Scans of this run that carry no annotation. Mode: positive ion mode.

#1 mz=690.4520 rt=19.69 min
682.412 → 2
681.560 → 38
673.269 → 21
672.292 → 12
659.865 → 3
655.435 → 6
631.400 → 4
618.360 → 3
617.250 → 100
599.325 → 21
569.894 → 2
569.236 → 4
562.207 → 2
561.242 → 88
559.914 → 2
543.265 → 7
505.226 → 8
320.345 → 2
184.057 → 4

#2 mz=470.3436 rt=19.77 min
453.294 → 9
452.319 → 100
451.422 → 3
432.280 → 4
415.127 → 3
414.089 → 17
413.066 → 4
316.256 → 3
288.184 → 9
271.162 → 2
270.227 → 47
260.098 → 2

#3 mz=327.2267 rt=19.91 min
311.124 → 3
310.267 → 8
309.184 → 100
308.318 → 4
299.189 → 17
295.213 → 4
291.160 → 6
285.155 → 13
283.167 → 11
281.205 → 19
271.086 → 67
269.194 → 3
267.174 → 5
257.221 → 4
253.179 → 8
250.923 → 32
245.093 → 9
243.226 → 4
239.163 → 7
229.150 → 4
227.116 → 3
225.109 → 3
221.085 → 4
217.090 → 3
215.040 → 7
213.125 → 3
211.224 → 9
199.147 → 3
197.063 → 2
189.129 → 3
187.142 → 3
177.125 → 6
175.050 → 3
171.097 → 3
135.064 → 5
133.129 → 6

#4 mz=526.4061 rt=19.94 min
509.353 → 13
508.317 → 16
471.277 → 8
470.118 → 15
469.117 → 3
385.224 → 21
365.128 → 4
345.178 → 5
344.162 → 100
326.157 → 8
267.118 → 4
211.030 → 6
195.051 → 3

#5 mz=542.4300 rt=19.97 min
525.328 → 20
524.391 → 13
523.420 → 7
507.328 → 4
498.491 → 4
497.471 → 3
495.337 → 2
494.417 → 3
493.405 → 4
486.348 → 3
367.151 → 6
360.184 → 55
359.197 → 100
358.179 → 51
342.147 → 2
341.205 → 3
311.137 → 3
283.119 → 32
282.123 → 85
281.131 → 65
209.166 → 2
197.060 → 7
196.071 → 33
195.062 → 42
167.055 → 3
151.075 → 4
150.084 → 4
149.061 → 4
138.994 → 4

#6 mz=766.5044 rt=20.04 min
749.487 → 82
748.531 → 11
730.592 → 3
706.484 → 27
705.712 → 4
625.560 → 16
335.213 → 7
309.193 → 3
291.142 → 11
265.083 → 2
247.219 → 3
221.013 → 5
184.040 → 4
177.900 → 3
177.004 → 100

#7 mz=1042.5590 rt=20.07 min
1025.490 → 13
927.357 → 5
909.525 → 6
857.430 → 28
777.404 → 100
737.280 → 2
573.298 → 12
493.203 → 48
289.096 → 19

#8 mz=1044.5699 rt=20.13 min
1033.354 → 3
1027.608 → 31
1026.573 → 13
1009.687 → 6
998.398 → 4
991.540 → 4
988.515 → 6
984.619 → 5
929.466 → 7
928.609 → 4
911.486 → 4
910.538 → 3
868.893 → 2
859.459 → 38
858.537 → 12
857.546 → 3
819.380 → 6
780.393 → 3
779.408 → 100
778.414 → 65
777.484 → 9
767.760 → 3
739.412 → 5
705.397 → 3
610.663 → 4
575.418 → 8
574.318 → 14
573.411 → 8
495.343 → 22
494.262 → 32
493.349 → 22
477.193 → 3
459.267 → 2
291.156 → 3
290.179 → 14
289.174 → 12

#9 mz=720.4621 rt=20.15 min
720.464 → 48
711.851 → 13
703.433 → 31
702.401 → 43
693.784 → 9
690.544 → 10
685.398 → 14
684.563 → 71
677.530 → 5
676.562 → 5
674.523 → 7
671.481 → 6
664.476 → 6
660.510 → 11
655.467 → 100
654.848 → 6
653.771 → 5
647.363 → 7
637.497 → 92
622.497 → 14
614.347 → 9
605.506 → 8
599.402 → 21
598.611 → 6
581.449 → 5
579.451 → 14
543.273 → 10
535.490 → 15
484.937 → 8
461.297 → 6
407.225 → 5
395.355 → 6
393.391 → 5
279.178 → 5
259.229 → 13
183.998 → 86

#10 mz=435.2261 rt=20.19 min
417.194 → 15
379.717 → 4
379.109 → 100
361.105 → 24
323.077 → 19
305.041 → 5

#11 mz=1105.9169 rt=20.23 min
1091.559 → 30
1088.972 → 40
1087.920 → 100
1076.420 → 21
1075.526 → 17
1071.923 → 13
1070.574 → 23
1063.679 → 13
1061.782 → 36
1048.588 → 18
1045.677 → 21
1044.645 → 23
1043.808 → 18
1042.784 → 55
1029.529 → 15
1006.563 → 18
971.606 → 16
958.513 → 34
950.552 → 14
931.556 → 34
930.626 → 13
904.670 → 15
887.524 → 14
814.451 → 20
797.486 → 13
784.565 → 14
778.306 → 13
777.592 → 14
747.497 → 13
736.660 → 16
733.596 → 19
729.243 → 14
620.276 → 13
585.956 → 19
464.311 → 16
463.337 → 16

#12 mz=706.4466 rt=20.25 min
697.816 → 5
690.171 → 4
689.387 → 40
688.404 → 34
676.482 → 4
675.761 → 3
674.278 → 3
671.501 → 10
670.513 → 9
663.525 → 4
662.481 → 2
660.417 → 3
650.458 → 6
646.516 → 3
633.369 → 10
622.563 → 2
621.296 → 2
619.344 → 3
617.600 → 3
615.405 → 4
608.544 → 4
580.330 → 4
577.251 → 40
573.427 → 3
572.474 → 4
569.251 → 2
565.354 → 6
559.386 → 7
529.471 → 2
521.345 → 9
441.362 → 5
349.321 → 5
309.156 → 2
291.239 → 4
185.015 → 5
184.007 → 100

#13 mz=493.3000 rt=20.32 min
476.275 → 6
475.236 → 5
437.213 → 100
436.224 → 27
435.237 → 2
419.202 → 4
381.133 → 6
380.139 → 3
325.148 → 2
324.147 → 3
184.012 → 7

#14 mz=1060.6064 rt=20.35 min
1043.606 → 17
1042.565 → 5
1031.006 → 2
1004.747 → 3
1001.503 → 2
833.410 → 100
820.211 → 3
819.422 → 88
800.621 → 2
793.361 → 3
779.348 → 2
777.431 → 8
741.369 → 2
609.220 → 2
549.337 → 30
535.234 → 18
493.341 → 2
327.187 → 2
265.153 → 10
251.092 → 4

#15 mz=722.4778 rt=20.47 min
705.443 → 50
704.520 → 8
686.511 → 2
662.438 → 12
335.223 → 4
309.142 → 2
291.147 → 7
221.096 → 4
177.875 → 3
177.014 → 100

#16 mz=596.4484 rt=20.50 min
579.332 → 4
578.358 → 9
510.414 → 2
414.207 → 30
338.130 → 4
337.145 → 100
304.239 → 3
293.109 → 3
281.078 → 21
237.063 → 6
140.974 → 3

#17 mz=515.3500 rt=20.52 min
498.257 → 13
497.242 → 10
459.218 → 8
444.298 → 3
442.227 → 100
441.242 → 29
386.136 → 4
385.166 → 2
315.187 → 3

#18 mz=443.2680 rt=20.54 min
426.234 → 4
425.265 → 30
424.340 → 2
415.198 → 4
407.242 → 3
397.311 → 2
388.182 → 14
387.175 → 100
386.240 → 3
383.225 → 2
373.223 → 4
369.258 → 2
331.229 → 3
317.137 → 3
289.302 → 2
288.251 → 10
270.240 → 3

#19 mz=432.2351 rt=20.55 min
415.223 → 24
414.251 → 12
413.335 → 2
404.362 → 5
403.309 → 10
377.042 → 2
376.184 → 100
375.211 → 63
372.345 → 2
362.226 → 5
361.188 → 13
349.201 → 3
331.264 → 3
322.890 → 5
320.903 → 6
289.142 → 6
280.139 → 6
279.125 → 16
270.246 → 3

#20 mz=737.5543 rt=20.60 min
729.203 → 9
724.001 → 13
721.359 → 15
720.411 → 90
719.399 → 100
703.431 → 8
702.390 → 17
701.352 → 8
693.475 → 18
692.393 → 10
691.413 → 10
681.435 → 36
679.433 → 11
677.464 → 23
675.228 → 10
664.469 → 7
640.351 → 11
639.489 → 34
621.341 → 7
613.520 → 7
605.323 → 7
604.426 → 12
593.549 → 8
591.250 → 8
552.441 → 31
551.396 → 7
495.464 → 9
472.268 → 17
471.034 → 12
453.106 → 10
411.242 → 7
379.220 → 8
368.313 → 8
291.185 → 8
263.244 → 28
184.041 → 8

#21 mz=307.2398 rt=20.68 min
290.246 → 3
289.197 → 7
251.023 → 100
249.108 → 3
201.112 → 50
195.043 → 12
145.035 → 16

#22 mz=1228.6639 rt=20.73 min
1118.667 → 3
1117.588 → 100
1077.558 → 9
1076.912 → 2
1025.560 → 4
987.471 → 84
893.466 → 3
853.439 → 17
833.425 → 98
793.521 → 3
703.329 → 29
609.400 → 6
569.304 → 6
549.300 → 40
419.178 → 18
327.111 → 2
265.169 → 3

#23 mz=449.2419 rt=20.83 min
449.235 → 12
432.205 → 2
431.255 → 9
413.280 → 10
403.154 → 10
394.157 → 6
393.137 → 100
337.086 → 3
300.114 → 2

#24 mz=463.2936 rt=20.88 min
445.849 → 3
445.236 → 54
407.817 → 4
407.178 → 100
389.802 → 2
389.186 → 62
351.137 → 4
333.121 → 3

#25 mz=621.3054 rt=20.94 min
621.301 → 100
603.411 → 2
566.264 → 11
565.264 → 54
415.137 → 1

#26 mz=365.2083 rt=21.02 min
348.257 → 7
347.225 → 41
346.373 → 3
337.210 → 13
329.226 → 9
327.229 → 4
323.193 → 3
321.300 → 2
319.280 → 5
310.150 → 2
309.139 → 100
308.081 → 16
307.120 → 5
305.298 → 2
299.223 → 4
295.233 → 3
291.049 → 2
253.120 → 9
151.116 → 2

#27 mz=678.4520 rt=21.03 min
661.433 → 42
660.406 → 3
618.409 → 4
335.216 → 3
291.158 → 4
221.047 → 2
183.979 → 16
176.991 → 100

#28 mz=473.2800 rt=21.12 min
455.267 → 25
417.192 → 27
399.197 → 8
389.229 → 100
365.160 → 2
361.153 → 2
323.133 → 7
311.109 → 32
163.103 → 3
151.093 → 3

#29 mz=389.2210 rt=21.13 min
372.162 → 9
371.214 → 56
370.241 → 14
361.161 → 9
353.211 → 9
351.140 → 3
347.193 → 4
345.238 → 5
343.275 → 6
334.091 → 8
333.145 → 100
332.240 → 71
331.167 → 3
329.263 → 4
316.351 → 5
315.158 → 24
314.190 → 5
299.232 → 10
298.243 → 27
288.346 → 5
287.100 → 5
286.154 → 3
279.142 → 3
277.096 → 4
271.306 → 4
270.188 → 11
269.167 → 6
263.035 → 5
246.075 → 3
245.082 → 6
203.093 → 4
197.081 → 3
196.099 → 3
195.026 → 5
136.933 → 5
128.991 → 18

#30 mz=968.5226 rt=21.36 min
954.742 → 2
952.265 → 3
951.530 → 48
950.836 → 23
933.582 → 3
912.567 → 4
908.208 → 3
898.609 → 2
883.683 → 3
878.523 → 2
857.444 → 52
853.397 → 7
835.499 → 3
817.536 → 25
759.337 → 3
741.462 → 4
708.562 → 3
705.431 → 3
704.674 → 2
703.349 → 100
573.288 → 17
493.274 → 5
475.318 → 4
419.190 → 8
289.167 → 10

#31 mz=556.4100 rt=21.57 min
556.415 → 13
539.358 → 7
538.314 → 6
500.334 → 4
415.258 → 11
374.179 → 8
304.251 → 2
297.125 → 54
286.241 → 2
270.246 → 100
241.101 → 3
197.010 → 3

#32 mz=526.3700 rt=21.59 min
518.036 → 2
509.338 → 18
508.366 → 100
507.371 → 91
506.382 → 4
470.210 → 3
465.449 → 2
385.251 → 11
344.168 → 3
272.238 → 3
271.234 → 21
270.241 → 18
267.153 → 3
211.029 → 4
186.011 → 3
185.018 → 9
184.036 → 25

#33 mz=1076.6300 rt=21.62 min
1059.622 → 9
1058.578 → 6
1041.609 → 2
835.495 → 100
834.481 → 52
833.485 → 7
795.405 → 2
743.459 → 2
611.470 → 2
551.270 → 7
550.414 → 20
549.399 → 13
266.205 → 4
265.199 → 6

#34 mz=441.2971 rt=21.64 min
432.470 → 3
424.283 → 21
423.267 → 29
422.336 → 4
413.375 → 8
405.303 → 4
395.272 → 6
385.222 → 64
384.260 → 4
383.269 → 4
381.280 → 3
380.277 → 10
368.215 → 100
367.228 → 17
357.217 → 9
339.198 → 8
329.156 → 59
327.240 → 3
315.162 → 36
311.139 → 6
301.173 → 4
288.271 → 10
287.136 → 3
283.129 → 4
273.070 → 17
245.122 → 4
231.121 → 75
217.112 → 3
195.087 → 27
175.020 → 8
167.091 → 7
151.076 → 6
149.099 → 8
139.062 → 6
125.103 → 3
109.057 → 8

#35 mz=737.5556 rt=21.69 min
728.596 → 15
721.580 → 23
720.512 → 87
719.395 → 100
718.211 → 8
707.435 → 23
702.497 → 17
701.407 → 22
694.503 → 8
691.545 → 11
681.367 → 23
679.331 → 11
677.534 → 12
663.222 → 8
662.330 → 9
639.532 → 91
625.356 → 8
603.505 → 10
601.371 → 9
595.360 → 10
576.616 → 10
552.611 → 19
519.337 → 11
497.181 → 13
495.239 → 17
453.234 → 10
379.221 → 9
347.224 → 11
339.199 → 9
336.307 → 10
324.298 → 8
292.284 → 9
291.322 → 8
263.327 → 38
235.142 → 8
184.089 → 18

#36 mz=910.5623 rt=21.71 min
893.606 → 8
892.555 → 20
882.354 → 5
880.615 → 4
875.645 → 5
874.837 → 4
864.560 → 2
854.580 → 3
837.586 → 15
823.483 → 3
819.584 → 10
781.377 → 15
774.421 → 2
769.615 → 3
763.470 → 3
725.449 → 14
707.492 → 2
668.763 → 4
652.451 → 2
651.339 → 2
650.549 → 100
649.593 → 11
628.527 → 6
627.770 → 4
527.252 → 2
509.188 → 45
287.038 → 4
283.993 → 4
283.030 → 15
259.118 → 4

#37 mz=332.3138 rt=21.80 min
315.226 → 83
314.261 → 92
313.233 → 8
297.223 → 5
296.280 → 4
288.319 → 3
285.181 → 2
284.254 → 75
277.141 → 2
276.225 → 3
275.216 → 4
272.225 → 2
271.248 → 6
270.206 → 10
261.231 → 4
240.238 → 9
122.025 → 100
118.075 → 2
88.076 → 3
74.048 → 6

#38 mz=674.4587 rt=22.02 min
657.320 → 7
656.234 → 8
639.547 → 2
601.313 → 18
583.353 → 3
545.247 → 100
527.250 → 5
489.214 → 37
433.140 → 4
184.096 → 4

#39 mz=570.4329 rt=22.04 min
570.431 → 100
561.902 → 2
554.165 → 2
553.361 → 21
552.387 → 27
534.452 → 2
527.442 → 2
526.440 → 11
522.431 → 2
514.359 → 3
444.293 → 3
422.335 → 2
395.169 → 3
389.144 → 3
388.196 → 76
372.305 → 3
370.208 → 4
361.249 → 17
360.226 → 36
359.246 → 2
354.274 → 3
332.267 → 2
330.240 → 5
312.129 → 2
311.142 → 44
304.216 → 19
293.196 → 2
286.213 → 2
283.200 → 4
282.193 → 2
281.164 → 2
270.211 → 15
237.245 → 2
184.049 → 2

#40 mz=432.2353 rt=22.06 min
423.195 → 8
415.185 → 79
414.228 → 44
413.399 → 8
397.332 → 5
396.346 → 5
387.307 → 4
386.354 → 8
385.317 → 8
376.219 → 21
375.188 → 5
369.247 → 23
363.213 → 4
362.211 → 16
361.215 → 43
350.374 → 6
349.216 → 15
344.001 → 4
330.198 → 19
329.178 → 31
322.851 → 24
321.858 → 7
320.858 → 28
318.730 → 8
317.279 → 7
316.202 → 16
315.207 → 25
299.203 → 4
289.295 → 5
279.210 → 6
273.151 → 100
270.300 → 7
172.088 → 13
171.061 → 22
147.016 → 51
127.129 → 6

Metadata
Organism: Homo sapiens
Instrument: LTQ Orbitrap Velos
Preparation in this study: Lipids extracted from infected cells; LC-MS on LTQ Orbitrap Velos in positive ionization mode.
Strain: 2B4
Method: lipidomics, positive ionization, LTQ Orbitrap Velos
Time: 72 h post-infection
Dose: MOI 5
Material: cells
Treatment: icSARS-CoV delta ORF6 mutant infection
Dataset: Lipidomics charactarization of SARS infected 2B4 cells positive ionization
